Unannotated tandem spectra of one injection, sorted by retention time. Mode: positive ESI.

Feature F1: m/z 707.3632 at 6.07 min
155.1495(41),
167.1067(46),
184.0746(77),
189.1122(59),
193.1406(39),
225.1124(43),
241.1216(37),
262.1273(42),
277.1508(40),
283.1649(40),
333.2136(61),
340.1528(44),
363.1853(54),
365.1368(411),
366.1418(116),
366.2697(41),
431.2465(41),
437.2556(39),
503.3384(42),
533.3300(46),
590.3298(44),
606.4291(51),
607.1163(42),
607.4328(65),
631.3879(39),
647.3386(45),
705.4528(85),
707.3607(1000)

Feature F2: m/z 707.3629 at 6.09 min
105.0726(42),
133.0807(68),
137.1331(56),
139.1137(43),
171.0973(46),
176.1194(46),
184.0727(83),
215.1236(39),
227.1317(127),
245.1288(45),
291.1975(81),
313.2321(46),
335.1783(57),
337.2099(50),
347.1904(40),
368.2772(48),
379.2147(48),
381.2067(42),
408.3382(42),
411.3256(40),
413.1839(44),
430.2546(42),
579.3784(42),
606.4246(54),
607.4258(40),
687.4905(46),
705.4191(138),
707.3622(1000)

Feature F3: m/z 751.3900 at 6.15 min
80.9477(53),
97.1013(75),
133.0945(48),
145.1053(54),
159.1229(87),
163.1190(54),
209.1314(54),
227.1277(118),
251.1596(61),
267.1095(50),
281.1411(48),
287.2039(50),
322.1625(62),
322.2018(48),
334.2225(53),
338.2430(50),
347.2163(50),
353.1640(58),
451.2140(64),
477.2711(55),
577.2854(50),
650.4341(53),
651.4451(91),
652.4600(53),
733.3948(53),
735.4550(50),
749.4554(124),
751.3919(1000)

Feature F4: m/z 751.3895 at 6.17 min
111.0821(54),
184.0690(56),
190.7843(36),
253.0790(40),
261.2188(36),
275.2043(39),
283.0197(66),
350.1951(40),
350.9147(38),
365.1615(36),
371.2334(49),
383.2234(36),
405.2455(36),
423.2405(46),
436.2859(39),
442.1957(36),
457.2252(40),
465.3035(36),
481.3039(39),
492.1204(46),
542.3514(46),
549.3630(36),
649.4396(38),
650.4508(40),
651.4711(52),
749.4233(84),
749.4589(108),
751.3930(1000)

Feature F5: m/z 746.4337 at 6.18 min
125.0984(115),
177.1065(68),
189.1118(137),
227.0557(111),
227.1257(203),
231.1733(82),
246.1322(74),
248.2174(68),
271.1504(70),
293.2063(98),
321.1946(88),
343.1834(68),
351.2057(94),
375.2192(86),
380.2391(72),
381.2384(113),
415.2364(111),
428.2082(72),
451.3018(96),
483.3723(143),
484.3758(102),
503.3250(76),
649.3107(78),
649.4493(1000),
650.4572(453),
651.4552(254),
677.3876(94),
743.4641(70)

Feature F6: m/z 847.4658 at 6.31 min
123.0782(45),
184.0740(58),
189.1812(41),
227.1299(69),
228.1330(49),
246.1405(42),
269.1802(42),
277.0291(42),
285.2397(58),
305.1015(46),
334.3427(66),
365.2552(52),
383.1727(44),
399.3061(58),
429.1730(65),
439.2400(46),
591.2266(89),
592.2421(68),
693.4087(41),
743.4588(42),
759.9312(50),
827.4825(44),
828.3993(46),
828.4796(54),
840.4335(41),
845.4777(49),
845.5336(44),
847.4634(1000)

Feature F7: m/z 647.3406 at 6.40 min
95.0907(57),
99.0578(55),
125.0869(43),
133.0716(43),
147.1178(49),
177.1104(43),
179.1478(50),
184.0885(43),
185.0977(42),
188.1501(42),
207.1405(49),
225.1424(43),
227.1323(63),
228.1314(45),
231.1249(53),
232.1160(50),
259.1823(46),
277.1321(42),
303.2332(43),
333.1757(73),
333.2041(43),
337.2550(43),
417.3147(49),
525.4738(57),
527.3956(47),
531.3561(46),
645.3949(84),
647.3392(1000)

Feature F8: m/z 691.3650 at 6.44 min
80.9513(52),
107.0820(45),
135.0823(48),
137.1384(44),
144.0685(44),
155.1000(45),
165.0946(44),
169.1234(43),
175.0744(44),
179.1052(43),
184.0734(109),
189.1129(73),
190.1248(60),
226.1274(44),
227.1308(48),
228.1885(52),
229.1672(48),
245.1382(57),
265.1397(73),
307.1644(43),
351.1888(44),
371.2259(48),
387.2359(48),
421.3119(85),
454.3642(46),
519.3336(48),
612.4266(49),
691.3661(1000)

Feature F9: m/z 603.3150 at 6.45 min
103.0433(94),
137.0965(77),
148.1025(77),
161.0689(94),
177.1119(84),
178.0885(79),
209.1546(74),
215.1413(74),
245.1398(106),
304.2292(121),
307.1505(79),
308.8315(77),
317.2240(74),
319.2347(92),
325.2097(89),
331.2658(89),
387.2260(79),
393.2252(87),
405.2737(74),
407.2807(77),
444.2713(77),
449.2677(79),
457.2426(79),
483.3669(129),
492.3547(92),
509.4018(111),
537.8300(97),
603.3159(1000)

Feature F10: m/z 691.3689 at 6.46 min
86.0976(60),
121.0673(70),
123.1177(52),
124.0944(54),
151.0984(58),
153.1271(58),
159.1136(60),
170.1063(62),
173.0907(51),
184.0711(103),
193.1185(85),
195.1051(57),
213.1101(54),
221.1324(63),
249.1879(55),
256.2220(51),
348.2080(54),
405.2776(57),
448.2870(52),
454.3387(73),
463.2837(74),
481.3025(65),
483.3671(52),
505.3490(63),
639.3589(66),
689.3751(106),
689.4266(100),
691.3667(1000)

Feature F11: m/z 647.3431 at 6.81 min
89.0607(40),
91.0563(56),
107.0867(47),
123.0826(40),
123.1188(51),
131.0484(44),
140.0595(44),
149.1317(62),
152.1159(41),
189.0568(41),
189.1100(41),
217.1419(41),
245.1365(43),
251.0965(44),
262.1756(41),
279.2125(44),
308.2036(43),
353.1340(49),
397.3006(45),
404.2157(44),
519.2924(47),
527.3873(59),
528.4152(47),
567.3824(43),
568.3914(47),
645.3928(78),
645.4379(80),
647.3418(1000)

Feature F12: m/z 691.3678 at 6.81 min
83.0793(40),
95.0848(52),
109.1033(31),
111.0464(34),
132.0351(38),
138.9869(38),
139.0831(34),
153.0950(31),
183.1439(33),
184.0720(66),
189.1131(49),
203.0706(38),
227.1262(72),
235.1781(33),
245.1346(97),
262.1852(31),
263.1632(33),
275.1959(49),
283.1884(35),
341.3035(44),
421.8404(37),
503.3458(34),
532.3018(45),
571.4193(72),
633.4406(49),
659.8694(39),
689.4265(98),
691.3665(1000)

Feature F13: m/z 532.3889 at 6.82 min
93.0722(128),
95.0557(128),
123.1080(111),
125.1053(188),
137.0334(154),
146.9704(128),
147.1166(90),
183.0981(137),
188.0407(154),
189.0553(137),
217.1965(137),
223.0941(141),
231.1278(180),
235.1255(115),
262.1574(184),
272.2208(137),
279.1562(111),
283.2420(137),
297.1843(158),
311.2970(180),
320.2351(150),
342.2985(128),
358.2268(145),
397.9939(137),
529.2685(150),
529.3474(180),
530.3051(137),
532.3870(1000)

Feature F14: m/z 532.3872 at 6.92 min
107.0894(213),
125.0947(178),
140.0695(201),
149.0941(132),
165.0947(132),
165.1560(190),
169.0897(172),
175.1512(167),
209.1027(213),
214.1259(207),
233.0892(126),
233.1159(868),
235.1288(132),
236.1351(230),
245.0254(224),
271.2130(126),
320.1640(172),
321.2389(557),
323.1929(213),
340.2575(155),
349.2306(178),
377.2202(149),
489.3217(126),
529.2745(195),
529.3636(172),
530.2877(121),
530.3663(161),
532.3887(1000)

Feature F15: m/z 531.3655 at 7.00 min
105.0012(222),
119.0923(222),
161.0981(191),
179.1078(222),
194.9994(185),
203.1024(167),
227.1284(161),
233.1155(1000),
233.8212(204),
234.1217(333),
235.1318(241),
241.1341(216),
276.7045(228),
299.1101(198),
299.1962(185),
305.2164(222),
305.2582(204),
319.2238(235),
322.2456(346),
339.2553(210),
349.3013(210),
364.1044(241),
433.1590(148),
514.3624(198),
528.3181(167),
529.2742(247),
529.3575(247),
531.3653(531)

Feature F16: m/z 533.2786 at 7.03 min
83.8927(67),
125.0925(97),
135.0059(63),
153.0532(72),
153.0906(61),
162.0941(63),
178.1337(69),
184.0696(63),
218.0250(69),
221.1501(93),
233.1136(147),
235.1228(65),
253.1591(55),
279.2112(80),
303.1602(67),
307.1414(63),
313.2814(63),
319.2232(107),
321.2379(137),
362.8022(63),
377.2219(67),
433.1509(80),
434.1782(82),
477.2303(61),
479.2853(53),
485.2397(67),
531.3658(128),
533.2818(1000)

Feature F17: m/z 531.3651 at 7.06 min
93.0741(365),
99.0598(385),
133.0899(354),
142.9461(240),
143.1021(385),
163.1078(417),
173.0775(323),
229.0828(375),
233.1172(781),
234.1200(302),
261.1397(229),
265.1409(344),
277.2096(1000),
293.2905(312),
313.2174(229),
319.2205(688),
320.2297(250),
321.2427(271),
323.2448(312),
389.0896(354),
433.1405(344),
510.5980(323),
529.2844(688),
531.3611(500)

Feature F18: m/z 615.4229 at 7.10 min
93.0701(62),
107.0887(57),
121.0627(59),
125.0878(52),
133.1014(62),
147.0620(54),
165.1276(57),
177.0559(65),
187.1459(55),
202.1689(59),
217.1317(65),
222.1935(59),
227.1258(64),
229.1005(59),
233.0571(57),
249.1372(59),
275.1640(59),
283.2611(52),
284.2715(60),
297.1874(54),
303.1598(57),
303.1937(87),
315.1510(52),
335.2254(59),
349.8034(54),
395.1698(52),
405.3211(55),
615.4216(1000)

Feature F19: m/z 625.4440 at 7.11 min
97.0620(95),
119.0835(115),
123.0812(98),
144.0767(103),
145.1038(129),
153.0899(91),
171.1153(124),
184.0720(205),
199.1562(95),
200.1505(136),
227.1454(117),
229.1618(184),
274.9336(122),
289.9423(100),
331.2194(124),
331.9542(129),
355.2709(95),
393.9614(107),
395.3738(107),
401.3138(112),
439.3313(117),
540.0071(200),
541.0163(103),
558.0062(110),
622.0262(1000),
623.0298(675),
623.4079(105),
625.4459(117)

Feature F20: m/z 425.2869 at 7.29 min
81.0678(29),
91.0488(29),
97.1034(30),
107.0909(28),
139.1044(28),
185.1344(31),
209.0779(20),
223.1299(29),
239.1590(30),
241.1032(26),
253.9352(36),
274.1004(27),
279.0582(26),
279.1505(28),
324.3228(192),
325.3278(72),
327.0728(23),
351.2245(29),
369.1380(23),
423.1915(41),
425.2877(1000)

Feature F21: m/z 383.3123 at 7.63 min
109.0992(71),
133.1749(76),
143.0687(151),
169.1104(73),
192.9940(83),
207.0516(69),
210.1291(69),
214.2508(67),
235.1202(78),
245.1304(87),
247.0204(73),
337.1781(73),
366.4070(73),
383.3123(1000)

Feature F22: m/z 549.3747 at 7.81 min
87.0454(46),
101.0708(47),
109.0659(44),
109.1054(48),
111.0779(46),
121.0913(43),
146.1001(43),
151.0714(51),
163.0768(48),
175.0770(48),
178.0672(48),
187.1461(58),
195.9682(51),
211.0915(58),
237.1490(47),
249.1074(67),
263.1677(46),
270.1122(44),
296.1142(46),
319.1705(44),
392.3843(46),
407.0474(47),
489.3322(63),
509.3521(54),
546.3395(40),
547.3620(114),
547.3979(53),
549.3741(1000)

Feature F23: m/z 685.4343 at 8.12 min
97.1012(33),
99.0816(52),
125.0956(74),
171.1013(65),
189.1114(230),
195.0994(45),
209.1136(51),
215.1236(36),
227.1275(492),
239.2363(46),
245.1160(37),
245.1420(84),
303.1290(30),
313.2698(55),
337.2036(30),
375.2060(31),
397.2223(162),
398.2264(76),
415.2310(325),
416.2359(30),
465.3566(33),
483.3663(252),
497.3705(36),
553.3389(30),
653.4628(115),
682.4632(44),
683.4614(94),
685.4353(1000)

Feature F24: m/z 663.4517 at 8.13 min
159.1181(62),
184.0750(82),
209.0793(245),
211.0993(76),
227.1268(73),
251.1233(62),
261.1471(82),
283.2632(59),
284.2650(55),
309.2777(253),
351.1759(53),
351.2130(61),
391.2018(71),
407.2032(116),
419.2420(58),
439.2021(167),
449.3278(56),
451.3297(58),
495.2652(597),
496.2689(107),
503.3272(100),
504.3365(59),
551.3245(302),
552.3332(130),
607.3839(190),
608.3959(62),
661.4602(125),
663.4454(1000)

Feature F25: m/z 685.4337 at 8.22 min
125.0957(20),
149.0903(18),
167.1040(18),
189.1115(54),
211.0987(20),
227.1259(99),
239.2375(16),
241.1414(18),
245.1384(19),
321.2832(16),
340.2921(16),
357.1984(15),
369.2230(16),
387.2389(26),
397.2188(38),
415.2299(14),
431.2035(15),
481.3799(33),
483.3690(40),
497.2657(27),
509.3773(24),
553.3255(24),
609.4033(25),
610.3939(20),
651.4890(23),
682.5998(16),
683.4504(30),
685.4345(1000)

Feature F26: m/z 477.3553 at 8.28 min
119.0832(73),
120.0852(67),
173.0392(42),
246.1913(63),
305.1190(48),
307.1375(57),
362.1939(65),
413.2616(61),
417.3039(61),
477.3538(1000)

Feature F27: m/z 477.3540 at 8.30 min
95.0877(67),
128.1196(79),
159.0858(94),
171.0191(97),
172.0571(74),
181.1094(72),
182.0486(67),
211.0891(65),
214.1808(45),
249.0639(61),
250.0700(56),
306.1361(160),
351.2093(81),
361.1962(54),
362.1956(225),
363.2044(54),
381.3270(76),
438.3554(67),
477.3510(1000)

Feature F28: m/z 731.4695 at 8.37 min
97.0622(90),
109.1035(70),
143.1086(80),
154.1318(70),
209.1195(129),
227.1254(99),
228.1279(152),
249.1092(365),
257.1378(78),
267.1553(84),
318.2044(78),
340.1321(72),
345.2046(70),
347.1647(82),
363.1818(90),
367.3532(84),
429.2806(133),
441.7858(72),
475.2282(181),
479.8418(70),
505.3488(213),
543.3651(166),
567.3337(72),
593.4311(80),
686.2853(97),
687.4496(90),
729.4989(164),
731.4728(1000)

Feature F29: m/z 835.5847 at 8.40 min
107.0889(74),
117.0901(90),
131.0691(70),
134.0890(67),
145.1007(68),
153.0941(67),
205.1192(67),
227.1285(124),
283.1720(79),
283.2645(166),
289.8461(83),
299.1310(85),
329.1491(72),
491.3751(74),
495.3290(86),
505.3526(88),
506.3570(70),
533.3874(104),
579.3495(103),
608.0792(70),
642.1174(81),
647.4913(76),
675.4488(68),
704.4128(68),
817.6426(74),
833.5794(202),
833.6486(79),
835.5901(1000)

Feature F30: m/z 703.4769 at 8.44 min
91.0545(54),
97.1073(85),
121.1033(53),
193.1269(61),
209.0814(85),
213.1098(88),
227.1252(168),
249.1103(345),
251.1093(53),
261.1566(59),
293.1338(86),
313.1967(59),
345.2090(96),
377.2243(70),
445.2618(62),
447.2363(288),
448.2409(63),
449.2606(66),
477.3532(53),
492.3594(53),
512.3954(57),
533.3758(65),
543.3681(166),
544.3599(62),
647.9742(73),
701.4959(272),
701.5630(113),
703.4744(1000)

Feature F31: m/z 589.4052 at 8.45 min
107.0869(71),
110.0729(44),
137.0546(43),
149.0946(50),
159.1137(52),
194.8160(42),
221.1029(55),
233.1093(42),
235.1326(58),
262.1339(54),
263.1618(86),
283.2604(55),
307.1532(60),
307.1878(106),
308.2090(40),
311.1282(40),
331.1494(80),
333.1680(210),
334.1733(101),
335.1933(79),
348.2044(56),
415.3224(47),
433.3296(44),
586.4152(58),
587.3314(48),
587.3859(109),
587.5466(74),
589.4049(1000)

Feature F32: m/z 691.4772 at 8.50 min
123.1168(71),
157.1186(119),
195.1090(53),
209.1161(174),
211.0937(129),
227.1270(124),
239.2363(57),
249.1456(52),
259.2083(75),
309.1679(65),
309.2819(201),
333.1609(54),
361.2308(71),
409.2527(79),
413.2591(62),
434.2249(62),
435.2384(150),
437.2107(85),
483.3672(66),
491.3748(59),
503.3726(126),
504.3736(62),
505.3553(235),
549.3796(65),
608.3791(52),
688.4888(70),
689.4759(330),
691.4748(1000)

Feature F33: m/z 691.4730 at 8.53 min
125.0947(96),
193.0835(78),
199.1002(70),
209.1156(71),
211.0954(78),
217.2025(71),
227.1281(162),
233.0696(75),
245.1429(65),
251.1260(88),
275.1663(71),
283.2609(80),
295.2548(88),
309.1290(68),
309.2819(143),
310.2809(104),
311.2954(71),
361.2364(88),
431.2855(68),
432.2772(91),
433.2198(75),
435.2326(138),
436.2318(102),
504.3768(81),
506.3576(73),
688.4972(75),
689.4634(539),
691.4764(1000)

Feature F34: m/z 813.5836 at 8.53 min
115.0759(281),
117.0928(646),
118.0971(317),
137.1337(329),
175.1075(245),
175.1317(964),
215.1436(270),
227.1263(359),
233.1741(593),
283.1791(419),
331.2061(413),
359.2189(407),
381.2222(293),
387.2361(270),
399.2321(240),
411.2045(275),
441.2981(299),
447.2860(234),
483.3703(305),
527.3835(263),
809.4907(263),
810.3701(503),
810.8844(659),
811.3832(539),
811.5142(389),
811.5767(599),
811.8787(521),
813.5730(1000)

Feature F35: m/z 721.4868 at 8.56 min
87.0481(83),
99.0835(115),
113.0723(85),
153.0898(104),
157.1178(101),
189.1628(83),
211.0988(94),
227.1282(147),
235.1345(90),
245.1162(81),
259.1694(88),
333.1631(83),
334.1691(88),
347.1823(83),
348.1967(81),
359.2345(83),
361.2713(88),
389.2285(97),
429.2772(166),
463.2679(122),
465.2874(138),
505.3383(99),
533.3790(111),
587.3724(90),
656.1200(90),
718.4998(205),
719.5046(401),
721.4854(1000)

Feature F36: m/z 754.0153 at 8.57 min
87.0443(1000),
117.0906(511),
157.0879(172),
175.1369(361),
177.1119(215),
189.1183(180),
191.1088(227),
203.1236(288),
221.1378(197),
227.1314(219),
233.1745(271),
255.1593(227),
261.1720(202),
275.1630(232),
279.1805(223),
281.1724(189),
313.2019(266),
330.2118(180),
337.1702(197),
358.2459(185),
399.2304(219),
417.2456(215),
501.2750(322),
609.3365(189),
631.3975(189),
750.5009(172),
750.5857(386),
751.5382(262)

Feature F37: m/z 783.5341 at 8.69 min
87.0447(1000),
99.0807(147),
109.1004(216),
133.0862(248),
137.1337(173),
175.1271(176),
176.1352(230),
203.1254(360),
249.1690(151),
259.1662(209),
273.1746(151),
277.1961(155),
341.1925(295),
359.2065(158),
399.2351(245),
441.2946(158),
475.2960(176),
497.3561(173),
518.3943(169),
533.3346(180),
628.4517(151),
649.4309(162),
707.4478(155),
780.4627(158),
781.5244(227),
781.5801(266),
781.6183(291),
783.5427(406)

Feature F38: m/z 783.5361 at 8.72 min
87.0455(1000),
87.0612(382),
117.0884(306),
145.0838(330),
173.1195(318),
175.1351(301),
203.1275(625),
209.1546(289),
217.1145(243),
227.1306(254),
228.1267(231),
233.1701(272),
249.1093(243),
261.1680(266),
317.1730(249),
473.2797(318),
475.2895(312),
489.3327(289),
501.2774(353),
502.2845(266),
529.3138(254),
579.3354(243),
631.3932(237),
633.4716(254),
655.4597(272),
707.4432(260),
762.5182(324),
781.5859(277)

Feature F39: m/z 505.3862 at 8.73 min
95.0495(28),
111.0800(40),
137.0964(35),
147.1201(31),
167.0938(29),
172.1395(22),
184.8880(25),
199.1704(30),
223.2637(38),
228.0229(30),
237.1551(36),
243.2128(23),
247.1257(31),
256.2405(29),
270.2403(90),
399.2304(32),
445.3723(22),
457.2778(41),
462.0027(33),
503.2389(19),
503.2791(72),
503.3537(28),
503.4041(39),
505.3840(1000)

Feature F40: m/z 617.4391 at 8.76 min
78.0414(28),
173.1275(29),
195.0996(34),
233.1126(37),
257.1506(34),
274.1830(28),
305.2584(30),
309.2787(42),
313.2735(33),
314.2765(30),
319.2123(43),
321.1664(34),
331.1526(143),
333.1683(265),
335.1868(70),
337.2845(41),
339.2953(31),
361.1989(66),
362.2152(36),
363.2135(29),
393.3495(30),
411.3608(55),
429.2725(31),
550.4470(29),
573.3549(35),
615.4263(138),
615.5800(79),
617.4388(1000)

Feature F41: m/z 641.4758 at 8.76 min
107.0889(63),
117.0993(63),
156.1161(68),
183.1187(77),
211.0933(411),
212.0972(173),
227.0860(76),
256.2393(121),
283.2631(168),
311.2974(74),
313.1654(71),
317.1710(76),
332.1981(79),
333.1680(69),
345.2084(89),
347.2204(63),
359.1845(140),
361.1975(79),
385.2000(121),
385.2356(202),
387.2213(86),
401.2323(129),
411.3592(79),
443.2521(68),
482.3535(63),
623.4657(74),
639.4657(327),
641.4736(1000)

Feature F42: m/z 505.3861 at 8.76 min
121.0647(52),
175.1431(58),
195.9753(70),
201.1542(58),
210.0975(66),
255.2311(46),
298.2740(60),
341.1577(58),
345.2750(64),
457.2657(39),
461.2869(42),
502.3333(46),
503.2977(56),
503.4183(41),
503.4714(52),
505.3868(1000)

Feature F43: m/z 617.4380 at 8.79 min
95.0838(31),
111.0822(42),
113.0896(30),
151.1131(30),
175.1351(38),
179.0679(30),
195.9907(37),
209.0769(42),
209.1172(32),
269.2511(33),
283.2665(38),
307.1905(30),
309.2062(37),
310.2831(40),
318.0866(30),
332.1515(46),
333.1688(156),
334.1573(31),
335.1804(32),
345.2055(32),
361.1996(39),
363.2108(66),
364.2130(38),
409.3549(39),
559.4635(31),
615.4298(72),
615.5818(122),
617.4384(1000)

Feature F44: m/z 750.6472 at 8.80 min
97.1014(52),
101.0699(59),
123.1159(75),
143.1069(46),
177.1129(52),
227.2014(78),
255.2286(430),
256.2319(45),
269.2468(176),
270.2486(106),
283.1854(52),
283.2634(1000),
284.2655(196),
285.2677(51),
299.2515(44),
311.2926(59),
353.2396(79),
464.1844(41),
491.2917(60),
511.3739(49),
545.5147(44),
559.4230(43),
704.4601(43),
725.4940(41),
747.5345(101),
748.5117(239),
749.0189(105),
750.6487(88)

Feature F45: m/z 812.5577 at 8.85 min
85.0678(188),
87.0451(386),
99.0796(278),
133.0880(278),
147.1154(179),
157.1217(368),
165.0895(184),
177.1113(202),
178.1072(188),
203.1269(296),
221.1401(224),
223.0913(179),
233.1741(305),
261.1751(211),
279.2349(206),
283.2644(1000),
284.2653(628),
313.2746(197),
417.2458(224),
477.5020(184),
530.3040(206),
634.5748(287),
647.4649(215),
764.4786(206),
765.4946(332),
809.5552(287),
810.5764(448),
812.5567(220)

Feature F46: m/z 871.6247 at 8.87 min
117.0919(948),
119.0857(405),
133.0837(526),
157.1052(354),
175.1342(716),
177.1139(664),
182.0566(397),
221.1357(422),
227.1341(474),
233.1736(647),
251.1286(509),
283.1759(1000),
283.2632(388),
327.2002(371),
350.2097(371),
375.2060(371),
517.2726(491),
531.3220(422),
545.3774(371),
563.3801(431),
591.2975(354),
615.3827(414),
796.5463(354),
868.5747(397),
868.6315(414),
868.6808(612),
869.5872(819),
869.6413(690)

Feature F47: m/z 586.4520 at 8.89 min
107.0871(33),
123.1309(34),
135.1201(33),
163.8890(32),
176.1563(33),
301.1405(176),
303.1557(36),
305.1721(45),
317.1728(116),
319.1874(61),
327.1908(37),
329.2047(84),
330.2156(52),
331.2287(39),
347.2200(38),
381.2532(33),
382.3544(34),
397.3444(177),
411.3618(1000),
411.4305(38),
412.3664(331),
413.3705(67),
414.3967(37),
467.8165(34),
469.3210(34),
503.3160(59),
583.4322(36),
583.4838(34)

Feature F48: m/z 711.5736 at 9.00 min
87.0426(21),
97.0975(23),
119.0532(26),
143.0854(25),
163.1086(21),
225.0437(27),
233.0744(25),
237.1889(24),
255.2278(38),
256.2374(36),
265.1376(31),
283.2626(65),
292.1355(23),
311.2906(33),
361.2254(41),
401.2329(23),
403.2422(38),
429.2217(21),
429.2637(36),
431.2775(106),
455.2833(22),
487.3257(32),
583.4312(22),
645.4454(54),
708.5413(27),
708.6127(32),
709.4908(30),
711.5734(1000)

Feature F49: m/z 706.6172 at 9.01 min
89.0600(40),
95.0881(59),
111.0968(48),
133.0876(56),
167.1077(38),
225.1107(42),
229.2014(40),
241.2145(37),
255.2308(293),
256.2336(83),
269.1444(43),
269.2479(162),
270.2506(53),
283.2630(1000),
284.2670(266),
294.1745(36),
299.2582(42),
311.2950(49),
361.2373(51),
391.2531(41),
393.2409(51),
589.4464(41),
647.5007(55),
703.4658(55),
703.5125(90),
704.4934(46),
704.9937(44),
706.6097(66)

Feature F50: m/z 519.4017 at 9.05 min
263.1616(1000),
264.1325(20),
264.1658(150),
281.1668(22),
516.3388(21),
517.3902(21),
519.4019(173)

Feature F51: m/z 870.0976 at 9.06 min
87.0448(1000),
99.0792(213),
102.0693(220),
115.0767(224),
117.0939(238),
133.0843(505),
145.0846(350),
175.1328(213),
177.1144(292),
199.1734(195),
203.1288(383),
261.1663(278),
262.1754(209),
291.2183(206),
309.1849(195),
341.1989(253),
417.2451(263),
469.3259(188),
475.2939(231),
515.3402(188),
534.3321(188),
615.4476(184),
743.3504(224),
866.5834(188),
866.6808(245),
867.6126(314),
867.6787(422),
868.0927(227)

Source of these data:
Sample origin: Homo sapiens
Mass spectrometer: maXis
Preparation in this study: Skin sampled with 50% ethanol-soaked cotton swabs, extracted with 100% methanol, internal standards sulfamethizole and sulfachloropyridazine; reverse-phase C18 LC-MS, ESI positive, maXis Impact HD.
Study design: Skin swab metabolomics from transplant recipients on immunosuppressant therapy. Swabs were taken from face, hand and axilla at two visits (clinic ). The design supports comparing body sites within the same subjects.
This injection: extract: methanol 100%; material: hand skin swab; side: Left; clinical group: transplant recipients, chronic illness; treatment: immunosuppressant therapy after organ transplant; method: reverse phase C18, ESI positive, maXis Impact HD; time: lab visit
Project: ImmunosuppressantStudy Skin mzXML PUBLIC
